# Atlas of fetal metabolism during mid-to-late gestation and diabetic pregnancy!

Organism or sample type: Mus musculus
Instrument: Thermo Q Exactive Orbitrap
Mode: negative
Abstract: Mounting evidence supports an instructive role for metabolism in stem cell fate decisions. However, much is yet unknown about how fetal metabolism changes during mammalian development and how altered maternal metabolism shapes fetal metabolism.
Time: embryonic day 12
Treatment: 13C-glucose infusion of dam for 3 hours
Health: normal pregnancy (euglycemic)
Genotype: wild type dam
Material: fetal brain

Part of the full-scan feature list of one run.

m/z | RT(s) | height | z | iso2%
255.0868 | 98 | 1.8e5 | - | -
283.1988 | 98 | 1.7e5 | - | -
239.1276 | 98 | 1.7e5 | - | -
227.1537 | 98 | 1.6e5 | - | -
716.5198 | 98 | 1.3e5 | - | -
401.1983 | 98 | 1.3e5 | - | -
599.3175 | 98 | 1.3e5 | - | -
227.2474 | 98 | 1.2e5 | - | -
322.2376 | 98 | 1.2e5 | - | -
307.2743 | 98 | 1.1e5 | - | -
412.1747 | 98 | 1.1e5 | - | -
91.1756 | 98 | 9.4e4 | - | -
308.2218 | 100 | 2.1e5 | - | -
313.2369 | 100 | 1.7e5 | - | -
145.0489 | 100 | 1.6e5 | - | -
412.1874 | 100 | 1.3e5 | - | -
255.1591 | 100 | 1.2e5 | - | -
278.1946 | 100 | 9.6e4 | - | -
872.5936 | 100 | 9.2e4 | - | -
401.3244 | 100 | 9.1e4 | - | -
205.1483 | 100 | 9.1e4 | - | -
205.1247 | 100 | 8.1e4 | - | -
286.2728 | 103 | 2.2e5 | - | -
480.3077 | 103 | 2.1e5 | - | -
199.1324 | 103 | 1.8e5 | - | -
436.2812 | 103 | 1.6e5 | - | -
283.2976 | 103 | 1.5e5 | - | -
149.0227 | 103 | 1.5e5 | - | -
166.0388 | 103 | 1.4e5 | - | -
299.2212 | 103 | 1.2e5 | - | -
763.5571 | 103 | 1.2e5 | - | -
201.1481 | 103 | 1.1e5 | - | -
393.2761 | 103 | 1.1e5 | - | -
273.1333 | 103 | 6.0e4 | - | -
478.2913 | 106 | 1.9e5 | - | -
227.1275 | 106 | 1.6e5 | - | -
554.3059 | 106 | 1.5e5 | - | -
326.2321 | 106 | 1.5e5 | - | -
409.2340 | 106 | 8.3e4 | - | -
381.2015 | 106 | 7.5e4 | - | -
151.0383 | 106 | 7.4e4 | - | -
720.8940 | 109 | 2.0e5 | 1 | -
142.0983 | 109 | 1.8e5 | - | -
465.1424 | 109 | 1.6e5 | - | -
285.2054 | 109 | 1.6e5 | - | -
155.0696 | 109 | 1.5e5 | - | -
433.1483 | 109 | 1.4e5 | - | -
99.0435 | 109 | 1.4e5 | - | -
143.0696 | 109 | 1.2e5 | - | -
462.2971 | 109 | 7.6e4 | - | -
341.2790 | 112 | 2.1e5 | - | -
313.1181 | 112 | 2.0e5 | - | -
528.2914 | 112 | 1.2e5 | - | -
213.1118 | 112 | 1.2e5 | - | -
238.1071 | 112 | 1.1e5 | - | -
257.1381 | 112 | 9.5e4 | - | -
173.1167 | 115 | 2.1e5 | - | -
164.9764 | 115 | 2.1e5 | - | -
300.1803 | 115 | 1.6e5 | - | -
145.1216 | 115 | 1.4e5 | - | -
187.1323 | 115 | 1.3e5 | - | -
156.1013 | 115 | 8.6e4 | - | -
187.0960 | 118 | 2.0e5 | - | -
183.1010 | 118 | 2.0e5 | - | -
243.1588 | 118 | 2.0e5 | - | -
172.0963 | 118 | 1.6e5 | - | -
218.0479 | 118 | 1.6e5 | - | -
145.0853 | 118 | 1.5e5 | - | -
201.1116 | 118 | 1.5e5 | - | -
241.1432 | 118 | 1.5e5 | - | -
283.1176 | 118 | 1.3e5 | - | -
169.0854 | 118 | 1.3e5 | - | -
178.0493 | 118 | 1.2e5 | - | -
217.1067 | 118 | 1.2e5 | - | -
146.0230 | 118 | 1.2e5 | - | -
267.0862 | 118 | 1.1e5 | - | -
173.0802 | 118 | 1.0e5 | - | -
243.1224 | 118 | 9.7e4 | - | -
189.1117 | 118 | 9.3e4 | - | -
226.1072 | 118 | 9.1e4 | - | -
215.0909 | 118 | 8.8e4 | - | -
213.0756 | 118 | 8.3e4 | - | -
227.0912 | 118 | 8.0e4 | - | -
152.0699 | 118 | 7.7e4 | - | -
211.0960 | 118 | 6.9e4 | - | -
229.1068 | 118 | 5.3e4 | - | -
299.1122 | 121 | 2.2e5 | - | -
165.0540 | 121 | 2.0e5 | - | -
185.1278 | 121 | 1.3e5 | - | -
220.0634 | 121 | 1.3e5 | - | -
140.0700 | 121 | 1.3e5 | - | -
159.0281 | 121 | 1.0e5 | - | -
157.0488 | 121 | 8.0e4 | - | -
273.0902 | 121 | 6.5e4 | - | -
243.0860 | 121 | 5.6e4 | - | -
174.0214 | 121 | 5.3e4 | - | -
184.0597 | 124 | 9.0e4 | - | -
113.0226 | 124 | 8.6e4 | - | -
208.0269 | 124 | 3.5e4 | - | -
849.5989 | 124 | 3.4e4 | - | -
